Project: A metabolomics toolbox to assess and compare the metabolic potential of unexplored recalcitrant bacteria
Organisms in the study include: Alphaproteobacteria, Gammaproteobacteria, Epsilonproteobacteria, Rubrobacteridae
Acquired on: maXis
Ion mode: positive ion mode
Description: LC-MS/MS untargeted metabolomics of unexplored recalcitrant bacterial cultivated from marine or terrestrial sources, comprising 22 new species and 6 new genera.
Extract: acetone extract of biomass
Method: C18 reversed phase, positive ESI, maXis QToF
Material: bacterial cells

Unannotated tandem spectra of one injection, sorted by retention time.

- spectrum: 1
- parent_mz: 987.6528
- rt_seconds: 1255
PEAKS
(90.977,2.7) (226.951,2.8) (987.659,100.0)
END

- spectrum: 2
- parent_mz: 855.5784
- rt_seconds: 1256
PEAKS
(90.977,4.1) (226.952,5.6) (855.581,100.0)
END

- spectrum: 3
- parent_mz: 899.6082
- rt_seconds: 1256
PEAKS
(226.951,2.8) (899.605,100.0)
END

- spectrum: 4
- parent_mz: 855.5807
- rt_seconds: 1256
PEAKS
(90.977,3.7) (226.952,4.9) (855.579,100.0)
END

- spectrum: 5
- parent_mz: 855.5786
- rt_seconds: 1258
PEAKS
(90.977,3.9) (158.965,2.2) (226.952,6.0)
(855.580,100.0)
END

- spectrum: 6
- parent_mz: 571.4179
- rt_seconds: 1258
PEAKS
(571.361,14.9) (571.418,100.0) (571.866,9.6)
END

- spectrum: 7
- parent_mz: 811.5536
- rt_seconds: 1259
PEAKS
(226.951,7.0) (809.663,13.8) (811.554,100.0)
END

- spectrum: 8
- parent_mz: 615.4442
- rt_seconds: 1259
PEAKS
(615.394,10.7) (615.444,100.0) (615.891,5.1)
END

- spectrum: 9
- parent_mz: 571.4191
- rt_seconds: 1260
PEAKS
(571.365,14.0) (571.417,100.0) (571.865,9.1)
END

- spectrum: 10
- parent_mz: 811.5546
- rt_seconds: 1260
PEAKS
(90.977,5.9) (226.951,6.3) (809.665,12.8)
(811.555,100.0)
END

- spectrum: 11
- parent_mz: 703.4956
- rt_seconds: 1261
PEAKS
(90.977,12.8) (158.964,3.4) (226.952,34.1)
(294.938,3.9) (362.926,6.1) (430.917,2.1)
(671.437,2.0) (672.442,2.0) (703.497,100.0)
END

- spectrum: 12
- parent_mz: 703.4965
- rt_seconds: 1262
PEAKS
(90.977,6.9) (158.965,2.2) (226.952,22.3)
(294.939,2.9) (362.927,4.4) (430.914,1.3)
(672.443,1.1) (701.481,1.1) (703.495,100.0)
END

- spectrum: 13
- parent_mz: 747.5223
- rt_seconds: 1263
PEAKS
(226.950,2.9) (745.504,1.6) (747.523,100.0)
END

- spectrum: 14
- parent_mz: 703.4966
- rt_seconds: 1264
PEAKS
(90.977,8.1) (158.965,1.9) (226.952,23.6)
(294.939,2.6) (362.926,4.5) (672.440,1.8)
(701.473,1.4) (703.496,100.0)
END

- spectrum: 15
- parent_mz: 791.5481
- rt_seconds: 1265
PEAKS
(226.952,1.8) (789.530,2.1) (791.548,100.0)
END

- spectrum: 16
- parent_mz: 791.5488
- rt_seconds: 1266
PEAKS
(226.952,2.0) (789.529,1.5) (791.549,100.0)
END

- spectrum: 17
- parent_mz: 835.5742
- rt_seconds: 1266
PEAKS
(90.977,7.5) (158.964,2.3) (226.952,9.2)
(294.939,1.8) (362.927,6.1) (430.915,4.6)
(833.555,2.8) (835.575,100.0)
END

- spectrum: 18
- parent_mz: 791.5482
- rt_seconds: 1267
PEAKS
(90.977,1.5) (158.963,0.7) (226.951,1.3)
(507.276,0.8) (789.524,1.7) (791.548,100.0)
END

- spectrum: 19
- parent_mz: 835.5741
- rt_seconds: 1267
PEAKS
(90.977,3.9) (158.964,0.9) (226.951,5.8)
(362.927,3.3) (430.915,2.5) (551.306,0.9)
(833.557,1.7) (835.574,100.0)
END

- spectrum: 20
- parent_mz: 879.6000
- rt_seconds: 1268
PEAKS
(90.977,1.9) (226.952,2.2) (877.583,3.1)
(879.600,100.0)
END

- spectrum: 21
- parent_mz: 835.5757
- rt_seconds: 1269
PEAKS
(90.977,3.3) (158.964,0.8) (226.952,5.7)
(362.926,3.5) (430.914,2.6) (551.302,1.1)
(833.554,2.2) (835.574,100.0)
END

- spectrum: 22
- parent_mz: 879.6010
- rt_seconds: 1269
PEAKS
(90.977,1.6) (158.964,1.1) (226.951,2.2)
(877.582,2.0) (879.601,100.0)
END

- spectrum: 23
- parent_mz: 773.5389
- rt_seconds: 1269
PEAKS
(90.977,7.5) (226.952,14.2) (362.927,4.3)
(430.915,2.6) (773.539,100.0)
END

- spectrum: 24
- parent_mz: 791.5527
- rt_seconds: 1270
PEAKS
(90.976,1.6) (226.951,3.6) (789.524,4.2)
(791.549,100.0)
END

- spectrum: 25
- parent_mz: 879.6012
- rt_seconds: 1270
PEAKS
(90.977,1.7) (226.952,2.6) (265.962,1.0)
(595.333,1.1) (877.579,2.0) (879.601,100.0)
END

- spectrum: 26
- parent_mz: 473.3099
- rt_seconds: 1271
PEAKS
(200.951,2.8) (473.309,100.0)
END

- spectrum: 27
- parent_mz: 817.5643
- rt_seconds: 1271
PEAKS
(226.951,2.3) (817.564,100.0)
END

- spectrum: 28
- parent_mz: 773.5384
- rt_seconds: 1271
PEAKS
(90.977,7.5) (226.952,17.2) (362.926,4.0)
(773.538,100.0)
END

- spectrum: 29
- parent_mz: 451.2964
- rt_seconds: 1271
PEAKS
(451.295,100.0)
END

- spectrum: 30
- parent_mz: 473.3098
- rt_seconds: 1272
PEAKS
(135.004,1.4) (200.953,3.8) (473.309,100.0)
END

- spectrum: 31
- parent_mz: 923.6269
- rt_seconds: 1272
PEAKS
(90.977,1.4) (158.965,1.3) (226.952,2.4)
(639.355,1.4) (921.592,2.3) (921.612,2.7)
(923.627,100.0)
END

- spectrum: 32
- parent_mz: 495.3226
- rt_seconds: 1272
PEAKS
(90.977,3.7) (158.964,1.8) (226.952,11.9)
(311.296,2.1) (495.322,100.0)
END

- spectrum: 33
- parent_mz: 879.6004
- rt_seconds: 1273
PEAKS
(90.977,2.0) (226.951,2.3) (265.962,1.6)
(362.928,1.2) (877.567,4.8) (879.601,100.0)
END

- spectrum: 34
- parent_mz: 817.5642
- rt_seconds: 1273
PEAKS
(90.977,3.1) (226.952,3.8) (817.565,100.0)
END

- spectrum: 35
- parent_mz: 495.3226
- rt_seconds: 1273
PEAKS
(90.976,3.0) (158.964,1.6) (226.952,9.1)
(311.294,2.5) (495.321,100.0)
END

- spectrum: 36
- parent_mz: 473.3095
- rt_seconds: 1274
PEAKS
(135.002,1.5) (200.952,2.5) (473.308,100.0)
END

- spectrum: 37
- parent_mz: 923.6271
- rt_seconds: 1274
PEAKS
(90.976,3.2) (226.952,2.5) (921.590,4.8)
(923.627,100.0)
END

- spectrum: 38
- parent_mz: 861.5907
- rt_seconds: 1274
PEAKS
(226.952,2.2) (861.588,100.0)
END

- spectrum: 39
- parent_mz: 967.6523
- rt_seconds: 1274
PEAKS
(90.977,5.6) (226.952,4.8) (965.629,4.2)
(967.653,100.0)
END

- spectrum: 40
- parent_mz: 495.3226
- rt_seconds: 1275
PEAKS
(90.977,2.4) (158.965,1.5) (226.952,9.6)
(311.295,2.0) (495.322,100.0)
END

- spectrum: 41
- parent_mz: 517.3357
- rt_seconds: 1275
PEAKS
(90.977,1.1) (226.952,1.7) (311.295,2.3)
(517.334,100.0)
END

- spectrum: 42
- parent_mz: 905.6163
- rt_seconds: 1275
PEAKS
(90.976,13.5) (158.964,5.2) (226.952,8.7)
(362.927,7.3) (430.913,7.2) (905.616,100.0)
END

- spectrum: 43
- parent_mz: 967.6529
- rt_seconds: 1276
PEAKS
(90.977,3.4) (226.953,4.9) (965.618,7.5)
(967.652,100.0)
END

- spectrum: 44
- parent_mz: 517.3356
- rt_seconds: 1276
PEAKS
(226.952,1.5) (311.295,3.5) (312.297,0.9)
(486.318,0.8) (517.335,100.0)
END

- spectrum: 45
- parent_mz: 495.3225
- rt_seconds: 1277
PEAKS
(90.977,4.3) (158.965,1.2) (226.951,9.1)
(311.295,2.4) (495.322,100.0)
END

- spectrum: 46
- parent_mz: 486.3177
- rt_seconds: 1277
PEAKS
(486.316,100.0)
END

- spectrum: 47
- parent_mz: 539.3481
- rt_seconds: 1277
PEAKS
(200.952,4.0) (265.963,2.9) (311.292,2.6)
(539.348,100.0)
END

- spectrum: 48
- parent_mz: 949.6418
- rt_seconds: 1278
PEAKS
(90.977,3.1) (226.951,4.7) (949.643,100.0)
END

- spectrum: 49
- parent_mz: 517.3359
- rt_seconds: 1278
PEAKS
(90.976,0.8) (226.951,1.3) (242.924,1.0)
(311.294,2.7) (312.299,1.5) (486.318,1.5)
(517.334,100.0)
END

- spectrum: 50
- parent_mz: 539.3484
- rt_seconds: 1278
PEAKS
(90.977,1.2) (129.987,1.3) (200.952,3.0)
(226.950,1.1) (265.962,2.6) (311.295,3.3)
(312.299,1.3) (508.332,1.5) (539.348,100.0)
END

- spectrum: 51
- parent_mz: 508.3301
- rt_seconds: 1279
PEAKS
(508.329,100.0)
END

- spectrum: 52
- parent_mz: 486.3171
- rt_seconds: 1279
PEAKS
(486.316,100.0)
END

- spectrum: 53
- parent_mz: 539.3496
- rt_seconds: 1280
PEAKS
(90.977,2.4) (200.952,1.8) (226.952,2.1)
(265.963,3.4) (311.294,4.0) (508.329,2.4)
(539.347,100.0)
END

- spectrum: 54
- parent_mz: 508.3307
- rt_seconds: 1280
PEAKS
(508.328,100.0) (508.830,51.0)
END

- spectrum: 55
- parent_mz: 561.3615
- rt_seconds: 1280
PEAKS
(311.295,3.2) (530.342,3.9) (561.360,100.0)
END

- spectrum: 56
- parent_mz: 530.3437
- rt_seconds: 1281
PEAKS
(90.976,3.4) (120.987,2.1) (226.951,2.7)
(256.962,2.8) (530.342,100.0)
END

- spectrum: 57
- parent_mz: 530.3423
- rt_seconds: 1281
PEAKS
(90.976,1.9) (120.988,2.0) (226.951,3.6)
(256.963,4.5) (495.323,1.8) (530.342,100.0)
END

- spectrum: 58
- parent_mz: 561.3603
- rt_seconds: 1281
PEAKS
(311.294,3.6) (530.342,5.2) (530.841,2.9)
(561.360,100.0)
END

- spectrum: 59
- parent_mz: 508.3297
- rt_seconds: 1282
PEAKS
(467.350,2.5) (508.329,100.0)
END

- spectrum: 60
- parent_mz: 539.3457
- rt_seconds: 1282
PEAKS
(90.977,4.7) (200.952,4.9) (226.951,2.0)
(265.962,3.2) (311.294,3.2) (508.330,2.1)
(539.348,100.0)
END

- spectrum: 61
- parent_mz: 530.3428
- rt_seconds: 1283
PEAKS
(90.977,2.2) (120.987,2.4) (226.952,2.8)
(256.962,3.1) (337.309,2.5) (530.342,100.0)
END

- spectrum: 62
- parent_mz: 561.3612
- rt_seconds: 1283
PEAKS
(311.295,4.7) (530.343,5.0) (530.842,2.4)
(561.360,100.0)
END

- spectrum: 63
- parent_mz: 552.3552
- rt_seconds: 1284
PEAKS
(517.331,3.8) (549.853,3.2) (550.629,3.4)
(552.355,100.0)
END

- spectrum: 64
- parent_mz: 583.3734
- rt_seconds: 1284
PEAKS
(90.976,4.0) (226.952,8.1) (242.925,6.3)
(552.356,6.6) (552.856,4.1) (583.373,100.0)
END

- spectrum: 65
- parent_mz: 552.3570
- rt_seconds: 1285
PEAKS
(337.311,2.4) (549.849,2.4) (550.629,3.4)
(552.356,100.0)
END

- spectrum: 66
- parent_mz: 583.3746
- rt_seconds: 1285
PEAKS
(90.977,5.9) (226.952,7.2) (242.927,5.0)
(311.295,3.9) (552.356,6.2) (552.858,4.8)
(583.374,100.0)
END

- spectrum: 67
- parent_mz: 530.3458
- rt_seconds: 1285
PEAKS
(120.987,2.8) (226.952,3.7) (256.963,4.3)
(337.310,2.9) (527.841,3.5) (530.343,100.0)
END

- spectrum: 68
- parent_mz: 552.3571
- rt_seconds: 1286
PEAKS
(549.852,3.6) (550.353,2.9) (550.626,3.7)
(552.357,100.0)
END

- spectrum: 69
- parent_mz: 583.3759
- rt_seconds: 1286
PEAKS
(90.977,5.7) (226.952,8.1) (242.926,9.7)
(311.297,4.4) (552.354,9.7) (583.375,100.0)
END

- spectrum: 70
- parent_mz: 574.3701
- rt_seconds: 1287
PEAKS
(572.368,3.9) (574.370,100.0)
END

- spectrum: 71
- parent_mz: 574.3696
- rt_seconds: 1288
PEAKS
(574.369,100.0)
END

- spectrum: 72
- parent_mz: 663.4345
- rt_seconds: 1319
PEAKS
(90.976,3.6) (120.987,6.6) (256.962,6.6)
(457.363,8.2) (663.437,100.0)
END

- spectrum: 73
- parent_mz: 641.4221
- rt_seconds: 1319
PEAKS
(640.415,18.4) (640.918,12.4) (641.423,100.0)
END

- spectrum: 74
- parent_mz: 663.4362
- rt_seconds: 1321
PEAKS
(120.987,4.0) (226.951,5.2) (256.962,8.9)
(663.435,100.0)
END
